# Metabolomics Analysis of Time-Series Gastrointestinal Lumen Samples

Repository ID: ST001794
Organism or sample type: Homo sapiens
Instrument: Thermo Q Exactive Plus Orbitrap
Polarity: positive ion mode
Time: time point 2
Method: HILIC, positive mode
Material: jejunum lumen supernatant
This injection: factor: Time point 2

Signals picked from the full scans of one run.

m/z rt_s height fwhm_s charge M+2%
78.042 302 1.4e5 7 - -
214.071 303 2.9e5 10 - -
194.118 303 1.4e5 15 - -
214.117 303 1.4e5 4 - -
103.956 303 2.4e5 28 - -
143.082 304 1.0e6 3 1 -
139.067 304 2.2e5 2 - -
86.097 305 2.4e5 3 - -
182.104 305 1.6e5 2 - -
137.046 305 2.0e6 4 1 -
136.048 305 9.4e5 5 - -
250.105 305 1.9e5 2 - -
227.126 306 1.5e6 3 - -
60.045 306 1.4e6 8 - -
84.081 306 1.1e6 8 - -
115.064 306 6.7e5 3 - -
172.120 306 3.2e5 3 - -
292.066 306 1.9e5 2 - -
146.093 306 5.2e5 3 - -
252.126 306 4.8e5 3 - -
116.079 306 4.7e5 4 - -
234.160 306 4.4e5 3 - -
253.124 306 3.4e5 3 - -
125.108 306 1.9e5 39 - -
220.034 306 1.3e5 4 - -
502.405 306 1.3e5 4 - -
118.082 307 2.3e6 4 1 -
175.139 307 1.2e6 4 1 -
60.081 307 9.3e5 4 - -
255.145 307 9.2e5 3 - -
295.085 307 4.3e5 3 - -
297.083 307 1.7e5 3 - -
231.142 307 1.7e5 3 - -
142.997 307 2.1e5 6 - -
88.112 308 1.9e6 4 - -
155.041 308 1.9e5 4 - -
214.112 308 1.7e5 12 - -
268.105 308 4.4e5 4 - -
104.071 308 2.4e5 3 - -
224.201 308 1.4e5 11 - -
214.032 310 6.3e5 8 - -
343.296 310 2.3e5 3 - -
105.045 310 2.3e5 43 - -
107.070 310 1.6e5 5 - -
167.093 310 1.4e5 4 - -
124.076 310 1.3e6 2 - -
214.145 310 6.4e5 7 - -
77.039 311 1.7e6 13 - -
128.082 311 9.2e5 3 - -
124.087 311 5.8e5 23 - -
74.097 311 1.6e6 5 - -
84.081 312 1.0e6 1 - -
194.118 312 4.8e5 5 - -
77.039 312 1.9e6 2 - -
103.131 312 2.2e5 26 - -
124.076 312 1.6e6 4 1 -
390.152 312 2.2e5 5 - -
214.116 312 1.6e5 3 - -
367.076 312 1.6e5 5 - -
94.065 312 3.1e5 11 - -
84.081 313 1.1e6 4 1 -
214.149 313 6.6e5 3 - -
123.100 313 5.9e5 33 - -
327.083 313 2.2e5 5 - -
72.081 313 2.1e5 25 - -
142.004 313 1.8e5 2 - -
144.983 313 1.9e6 29 1 -
214.034 314 7.6e5 4 1 -
89.042 314 6.2e5 2 - -
100.112 314 4.8e5 3 - -
214.109 314 3.1e5 21 - -
214.068 314 2.0e5 11 - -
78.042 315 1.7e5 9 - -
73.065 315 1.4e5 4 - -
60.045 315 1.4e6 4 - -
79.021 315 3.2e5 72 - -
103.131 315 2.0e5 7 - -
102.092 315 1.6e5 13 - -
88.112 316 2.1e6 6 - -
196.155 316 1.4e5 26 - -
146.981 316 8.7e5 7 - -
61.040 316 6.1e5 13 - -
60.064 316 4.4e5 23 - -
214.147 316 6.9e5 4 - -
337.115 316 2.4e5 3 - -
167.046 316 1.5e5 4 - -
84.081 317 9.4e5 1 - -
142.004 317 1.9e5 11 - -
102.128 317 2.1e6 3 - -
86.097 317 3.4e5 1 - -
214.112 317 1.3e5 7 - -
414.237 318 1.0e6 3 1 -
436.219 318 1.6e5 3 - -
214.036 318 4.4e5 3 - -
86.097 319 1.2e6 2 1 -
717.592 319 8.0e5 4 1 11
359.059 319 4.4e5 3 - -
102.128 319 2.1e6 15 - -
354.104 319 5.7e5 3 - -
382.135 319 5.3e5 3 - -
113.158 319 2.5e5 3 - -
214.144 319 4.0e5 2 - -
60.045 320 1.3e6 9 - -
84.081 320 1.1e6 8 - -
74.097 320 1.7e6 8 - -
214.036 321 5.2e5 5 - -
230.141 321 2.0e5 33 - -
143.118 321 1.5e5 2 - -
77.039 321 1.8e6 12 - -
112.157 321 8.8e5 4 - -
105.104 321 2.8e5 4 - -
142.997 321 1.6e5 5 - -
88.112 321 2.1e6 5 - -
214.032 321 6.8e5 8 - -
214.144 321 5.4e5 2 - -
121.966 321 2.4e5 25 - -
105.114 321 2.0e5 3 - -
431.385 322 4.6e5 40 - -
450.162 322 5.6e5 4 - -
80.948 322 2.3e5 16 - -
478.193 323 6.5e5 5 1 -
358.162 323 2.1e5 3 - -
335.086 323 1.6e5 2 - -
214.148 323 6.9e5 3 1 -
455.117 323 5.2e5 4 1 -
127.087 323 2.0e5 3 - -
200.192 324 1.4e5 4 - -
198.177 324 2.3e5 3 - -
243.134 324 1.6e5 3 - -
170.082 324 3.2e5 2 - -
146.981 325 8.6e5 15 - -
105.111 325 7.3e5 2 - -
158.030 326 1.7e5 5 - -
61.040 326 5.6e5 5 - -
92.037 326 2.7e5 13 - -
214.151 326 3.4e5 2 - -
277.043 326 1.3e5 3 - -
77.039 326 2.0e6 4 1 -
90.055 326 1.9e5 3 - -
214.102 327 1.2e6 141 - -
196.181 327 1.5e5 9 - -
214.100 327 1.2e6 15 - -
214.146 327 6.3e5 5 1 -
226.145 327 3.7e5 3 - -
84.081 328 9.7e5 4 - -
477.308 328 5.2e5 2 1 -
60.064 328 3.9e5 4 - -
158.154 328 3.1e5 3 - -
246.171 328 2.2e5 5 - -
344.219 328 2.0e5 2 - -
499.290 328 1.5e5 2 - -
510.356 329 9.2e5 3 1 -
214.036 329 5.0e5 2 - -
189.074 329 2.9e5 3 - -
77.039 330 1.7e6 2 - -
60.045 330 1.4e6 7 1 -
84.081 330 9.7e5 2 - -
103.131 331 1.4e5 13 - -
432.388 331 1.3e5 6 - -
92.037 331 3.1e5 3 - -
124.087 332 4.6e5 4 - -
410.212 332 2.0e5 2 - -
275.028 332 1.4e5 4 - -
217.069 332 1.5e6 4 1 -
214.149 332 6.4e5 6 - -
299.161 332 2.7e5 2 - -
400.222 332 1.6e5 2 - -
378.240 333 5.9e5 2 1 -
392.255 333 2.8e5 2 1 -
214.071 333 2.9e5 22 - -
166.073 334 4.5e5 3 - -
116.107 334 1.9e5 4 - -
124.087 335 4.7e5 13 - -
105.045 335 2.2e5 94 - -
532.339 335 1.6e6 3 1 -
60.064 335 4.4e5 8 - -
568.410 335 1.7e5 2 - -
84.081 335 8.9e5 4 - -
548.313 335 2.8e5 2 1 -
127.587 335 1.7e5 3 - -
102.128 336 1.4e6 9 - -
247.167 336 7.4e5 56 - -
138.092 336 4.2e5 4 - -
444.381 336 2.3e5 12 - -
214.068 336 1.9e5 7 - -
132.077 336 1.5e5 2 - -
214.033 336 7.0e5 13 - -
380.253 336 6.7e5 3 1 -
416.324 336 2.6e5 2 - -
142.004 336 2.1e5 11 - -
396.226 336 1.4e5 3 - -
496.341 337 2.7e5 3 - -
202.181 337 2.1e5 3 - -
92.037 338 3.4e5 2 - -
77.039 338 1.7e6 8 - -
214.145 338 5.8e5 4 - -
165.114 338 1.7e5 27 - -
163.133 339 1.0e6 45 - -
214.031 339 6.2e5 3 - -
194.118 339 1.4e5 6 - -
